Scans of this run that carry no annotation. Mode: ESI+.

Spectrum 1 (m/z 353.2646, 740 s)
INTENSE: m/z 353.2649
FAINT: m/z 86.0963, 55.0637, 123.0847, 91.0648, 156.0415, 241.1550, 61.0107, 191.0989

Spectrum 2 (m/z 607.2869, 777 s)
INTENSE: m/z 547.2678, 548.2726, 461.2348
MODERATE: m/z 460.2245, 95.0820, 163.0755, 488.2433, 156.0438, 98.0671, 446.2107

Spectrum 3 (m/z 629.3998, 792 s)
INTENSE: m/z 629.4009
MODERATE: m/z 89.0590
FAINT: m/z 159.1196, 284.2949, 156.9450, 404.7271, 386.1912, 627.3814, 627.4151, 477.9019

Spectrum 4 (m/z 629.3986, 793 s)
INTENSE: m/z 629.4062
FAINT: m/z 59.0595, 89.0604, 211.1664, 446.7252, 45.0337, 469.3560, 177.0531, 172.9806, 90.9763

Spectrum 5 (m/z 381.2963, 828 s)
INTENSE: m/z 381.2959
FAINT: m/z 142.1579, 187.0152, 196.1245, 64.9860, 179.1061, 200.0785, 303.1919, 363.3149, 195.1190

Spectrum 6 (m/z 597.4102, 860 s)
INTENSE: m/z 597.4148
FAINT: m/z 114.0904, 113.0584, 155.0980, 391.2133, 292.8898, 254.0561, 133.1009, 463.2358, 463.9688

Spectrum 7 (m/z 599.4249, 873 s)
INTENSE: m/z 599.4309
FAINT: m/z 95.1007, 113.0622, 597.4091, 203.0558, 111.1151, 569.6515, 469.1642, 334.9218, 563.0776

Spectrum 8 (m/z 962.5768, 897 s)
INTENSE: m/z 683.3674, 740.8000, 681.3466, 104.9925, 82.0750, 161.0159, 625.7938, 416.9634, 690.8696
MODERATE: m/z 90.9773

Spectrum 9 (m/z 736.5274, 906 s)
INTENSE: m/z 736.5334
FAINT: m/z 482.3130, 557.4695, 133.1074, 259.0747, 522.5967, 660.0020, 671.0430, 226.9478, 383.1844

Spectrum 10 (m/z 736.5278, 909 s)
INTENSE: m/z 736.5346
FAINT: m/z 482.3120, 320.2560, 208.0916, 484.3286, 556.4639, 464.3080, 558.4794, 552.3522, 487.2559

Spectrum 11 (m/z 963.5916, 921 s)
INTENSE: m/z 683.3531, 684.3631, 97.0650, 684.4835, 338.2809
MODERATE: m/z 881.5237, 681.3564, 215.0949, 906.5880

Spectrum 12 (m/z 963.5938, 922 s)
INTENSE: m/z 963.6055
FAINT: m/z 154.9339, 683.3559, 961.5443, 549.1897, 954.6562, 873.2189, 521.3055, 405.1410, 801.5193

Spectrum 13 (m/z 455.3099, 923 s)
INTENSE: m/z 187.0359
MODERATE: m/z 453.3282, 165.1100, 193.0049, 86.0947, 188.0384, 141.1265, 114.0904, 99.1174, 319.1111

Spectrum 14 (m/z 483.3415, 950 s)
INTENSE: m/z 483.3466
FAINT: m/z 60.0507, 329.1683, 137.0672, 133.0860, 344.1938, 321.0950, 127.1118, 90.0604, 330.1657

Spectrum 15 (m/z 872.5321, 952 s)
INTENSE: m/z 146.9812, 745.4764, 621.4863, 86.0965, 804.5580
MODERATE: m/z 622.4859, 599.5010, 872.5405, 746.4897
FAINT: m/z 524.3080

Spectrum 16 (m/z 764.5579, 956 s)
INTENSE: m/z 764.5677
FAINT: m/z 69.0720, 89.0616, 164.0102, 225.2323, 86.0947, 261.1087, 459.2019, 437.0649, 424.9738

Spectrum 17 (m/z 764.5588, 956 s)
INTENSE: m/z 764.5638
FAINT: m/z 175.0680, 107.0863, 149.1296, 263.2359, 154.0575, 484.0845, 637.0243, 497.4348, 301.2014

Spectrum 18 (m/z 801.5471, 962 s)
INTENSE: m/z 801.5518, 521.3090
MODERATE: m/z 146.9806
FAINT: m/z 86.0971, 621.4748, 226.9522, 91.0510, 118.0872, 122.1043, 499.3275

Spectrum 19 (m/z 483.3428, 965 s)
INTENSE: m/z 483.3429
FAINT: m/z 137.1323, 86.0978, 481.4931, 109.0994, 213.1138, 136.0851, 408.0914, 128.9545, 131.0853

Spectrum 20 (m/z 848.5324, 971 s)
INTENSE: m/z 146.9815, 597.4825
MODERATE: m/z 575.5060, 780.5493, 86.0951, 722.4807, 781.5709, 848.5434, 577.5123
FAINT: m/z 721.4778

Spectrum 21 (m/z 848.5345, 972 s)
INTENSE: m/z 146.9816, 597.4923
MODERATE: m/z 721.4822, 780.5532, 848.5366, 598.4907, 86.0964, 575.5035, 781.5586, 722.4742

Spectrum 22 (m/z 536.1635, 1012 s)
INTENSE: m/z 281.0525, 299.0612
MODERATE: m/z 149.0448, 147.0653, 167.0555, 519.1376, 91.0559, 415.0331, 300.0593, 503.1038

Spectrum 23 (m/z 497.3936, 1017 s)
INTENSE: m/z 497.3972
MODERATE: m/z 226.9524
FAINT: m/z 101.0606, 57.0704, 95.0869, 69.0750, 55.0541, 86.0971, 239.2331, 158.9663

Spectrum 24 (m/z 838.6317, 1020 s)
INTENSE: m/z 838.6376
FAINT: m/z 305.9243, 791.8790, 127.1097, 283.0521, 134.0918, 771.4941, 659.5845

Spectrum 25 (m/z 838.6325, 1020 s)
INTENSE: m/z 838.6396
FAINT: m/z 226.9512, 60.0900, 264.9299, 372.3685, 203.0488, 191.1420, 835.6096, 653.3702, 586.3607

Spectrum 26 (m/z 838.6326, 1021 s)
INTENSE: m/z 838.6422
FAINT: m/z 86.0965, 87.0478, 500.3182, 249.1266, 433.0421, 527.2893, 782.5742, 187.1133, 551.4998

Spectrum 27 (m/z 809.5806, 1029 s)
INTENSE: m/z 184.0732
MODERATE: m/z 146.9823
FAINT: m/z 86.0962, 625.5167, 809.5903, 185.0798, 604.5434, 149.0964, 107.0858, 137.0915

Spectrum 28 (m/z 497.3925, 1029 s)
INTENSE: m/z 497.3988
FAINT: m/z 317.1521, 59.0604, 193.0730, 285.2824, 125.1339, 99.1158, 177.1097, 83.0484, 312.9345

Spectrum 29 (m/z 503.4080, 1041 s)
INTENSE: m/z 177.0551, 195.0650
MODERATE: m/z 145.0282, 178.0576
FAINT: m/z 149.0599, 71.0840, 503.4069, 99.1157, 57.0689, 117.0369

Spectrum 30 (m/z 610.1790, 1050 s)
INTENSE: m/z 355.0697, 266.9986, 281.0548, 73.0462, 610.1829
MODERATE: m/z 285.0123, 167.0540, 299.0613, 357.0626, 239.0957

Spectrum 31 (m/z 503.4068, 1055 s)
INTENSE: m/z 177.0547
MODERATE: m/z 145.0282, 195.0653, 196.0680
FAINT: m/z 117.0327, 146.0315, 149.0579, 205.1029, 99.1156, 134.0411

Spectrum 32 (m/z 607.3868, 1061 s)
INTENSE: m/z 439.2062, 383.1391, 313.2747, 327.0799, 495.2643, 337.2777
MODERATE: m/z 575.5007, 551.3220, 440.2089, 496.2621

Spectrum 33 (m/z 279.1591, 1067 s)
INTENSE: m/z 149.0246
MODERATE: m/z 150.0249, 121.0273, 183.0407, 81.0695
FAINT: m/z 61.9728, 201.0429, 58.0666, 150.1005, 132.0896

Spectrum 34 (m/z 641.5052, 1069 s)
INTENSE: m/z 641.5124
FAINT: m/z 338.2725, 59.0667, 125.0935, 323.0089, 164.9205, 214.9708, 220.2114, 342.2997, 147.1151

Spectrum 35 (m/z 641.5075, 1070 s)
INTENSE: m/z 641.5113
FAINT: m/z 121.1016, 594.7430, 438.9154, 270.9810, 131.0668, 58.9999, 136.0600, 337.2667, 95.0833

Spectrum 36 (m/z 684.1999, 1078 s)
INTENSE: m/z 221.0845, 684.2036, 73.0466, 429.0912, 281.0475, 359.0320
MODERATE: m/z 239.0975, 147.0655, 91.0563, 225.0398

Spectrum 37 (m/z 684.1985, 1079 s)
INTENSE: m/z 73.0466, 341.0130, 239.0959
MODERATE: m/z 684.2039, 147.0661, 429.0894, 355.0678, 221.0852, 225.0480, 359.0302

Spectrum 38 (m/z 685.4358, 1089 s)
INTENSE: m/z 685.4372
MODERATE: m/z 73.0477, 429.0896, 239.0944, 135.1430
FAINT: m/z 148.0681, 119.0867, 74.0499, 240.0904, 467.3875

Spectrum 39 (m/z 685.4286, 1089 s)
INTENSE: m/z 685.4374
MODERATE: m/z 429.0833, 149.0430, 153.0043, 147.0655
FAINT: m/z 239.0963, 341.0231, 425.1313, 167.0579, 121.0149

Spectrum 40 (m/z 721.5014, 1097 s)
INTENSE: m/z 59.0605
FAINT: m/z 60.0654, 61.0743, 133.9820, 46.9870, 117.0457, 285.0681, 408.7846, 298.8378, 719.6199

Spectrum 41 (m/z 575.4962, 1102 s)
INTENSE: m/z 575.5033
FAINT: m/z 309.1571, 500.9037, 125.0589, 128.9532, 81.0702, 195.1131, 188.1549, 385.9570, 203.0762

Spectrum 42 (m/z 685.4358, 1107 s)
INTENSE: m/z 685.4365
FAINT: m/z 239.0971, 199.1346, 218.9199, 452.3878, 352.9155, 286.0143, 618.3036, 270.9660, 419.0160

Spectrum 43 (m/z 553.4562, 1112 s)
INTENSE: m/z 553.4622
FAINT: m/z 85.0991, 79.0518, 141.1280, 270.1743, 135.1174, 97.1008, 419.0021, 216.9285, 480.3799

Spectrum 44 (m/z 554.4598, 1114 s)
INTENSE: m/z 554.4644
FAINT: m/z 59.0670, 192.1599, 200.0416, 119.0851, 321.2253, 181.1951, 444.4679, 171.1150, 158.9630

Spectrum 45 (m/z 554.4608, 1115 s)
INTENSE: m/z 554.4631
FAINT: m/z 91.0536, 100.1190, 454.7833, 97.0659, 372.1490, 307.8249, 310.2379, 356.9401, 547.8350

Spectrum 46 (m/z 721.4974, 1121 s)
INTENSE: m/z 59.0609
FAINT: m/z 80.9484, 221.0831, 58.9700, 60.0656, 188.0423, 604.9196, 496.2747, 435.9042, 353.1413

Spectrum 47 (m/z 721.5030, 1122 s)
INTENSE: m/z 59.0612
MODERATE: m/z 721.5119
FAINT: m/z 133.9828, 502.8709, 287.1991, 333.3084, 607.3950, 613.5394, 501.3719, 416.3487

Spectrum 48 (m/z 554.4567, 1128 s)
INTENSE: m/z 85.0642, 90.9762, 83.0844, 174.1224, 417.0174, 242.9184, 164.9200, 400.7726, 338.0443
MODERATE: m/z 177.0113

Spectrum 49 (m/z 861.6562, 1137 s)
INTENSE: m/z 861.6633
FAINT: m/z 226.9510, 397.3858, 334.9048, 399.3851, 109.0682, 397.4210, 306.9445, 845.3652, 315.3076

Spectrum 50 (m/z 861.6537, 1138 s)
INTENSE: m/z 861.6595
FAINT: m/z 398.3916, 465.2847, 93.0689, 45.0327, 151.1106, 90.9864, 216.9263, 95.0858, 197.0808

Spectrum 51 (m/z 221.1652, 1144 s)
INTENSE: m/z 91.0535
MODERATE: m/z 92.0581
FAINT: m/z 130.0882, 207.0288, 81.0708, 141.0922, 119.0875, 121.0995, 141.0415, 163.1090

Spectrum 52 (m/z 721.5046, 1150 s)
INTENSE: m/z 59.0612
FAINT: m/z 127.0761, 468.3923, 90.9752, 337.0862, 719.5404, 495.2656, 158.9642, 617.1010, 721.5064

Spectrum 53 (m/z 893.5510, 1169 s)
INTENSE: m/z 539.2429
MODERATE: m/z 540.2480, 615.2613, 893.5507
FAINT: m/z 616.2620, 541.2454, 542.2318, 583.2336, 181.1211, 647.2969

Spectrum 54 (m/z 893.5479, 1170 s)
INTENSE: m/z 539.2383
MODERATE: m/z 615.2618, 540.2451
FAINT: m/z 541.2449, 571.2747, 200.9639, 59.0606, 583.2325, 539.2831, 267.1692

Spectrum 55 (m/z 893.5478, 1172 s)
INTENSE: m/z 539.2402
MODERATE: m/z 893.5568, 615.2523, 540.2485
FAINT: m/z 616.2622, 614.2695, 584.2334, 125.0968, 173.0219, 583.2286

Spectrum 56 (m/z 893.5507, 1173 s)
INTENSE: m/z 539.2411
MODERATE: m/z 540.2437, 615.2551, 893.5556
FAINT: m/z 616.2599, 345.1613, 198.0840, 223.0964, 617.2697, 629.6590

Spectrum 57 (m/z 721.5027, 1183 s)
INTENSE: m/z 59.0608
FAINT: m/z 719.3734, 240.9657, 172.9779, 450.4884, 178.1219, 371.1411, 199.1474, 90.9778, 256.9373

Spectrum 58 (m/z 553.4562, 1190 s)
INTENSE: m/z 553.4622
FAINT: m/z 181.1190, 407.2324, 358.9551, 141.0925, 179.0289, 551.4966, 144.9658, 156.9948, 282.1031

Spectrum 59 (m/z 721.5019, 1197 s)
INTENSE: m/z 59.0605
FAINT: m/z 397.2729, 274.1892, 721.5025, 266.9867, 117.0889, 110.1016, 420.2217, 398.2800, 434.8904

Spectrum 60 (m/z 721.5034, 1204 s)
INTENSE: m/z 59.0607
FAINT: m/z 129.9890, 439.1407, 109.1140, 212.0710, 721.5139, 176.1155, 437.1982, 135.1150, 334.9697

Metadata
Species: Nepenthes x ventrata
MS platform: Bruker Daltonics maXis series
Material: pitcher tissue
Time: 0 h
Treatment: untreated (no prey)
Method: diluted 1:10 injection, positive mode
Extract: non-polar (MTBE)
Project: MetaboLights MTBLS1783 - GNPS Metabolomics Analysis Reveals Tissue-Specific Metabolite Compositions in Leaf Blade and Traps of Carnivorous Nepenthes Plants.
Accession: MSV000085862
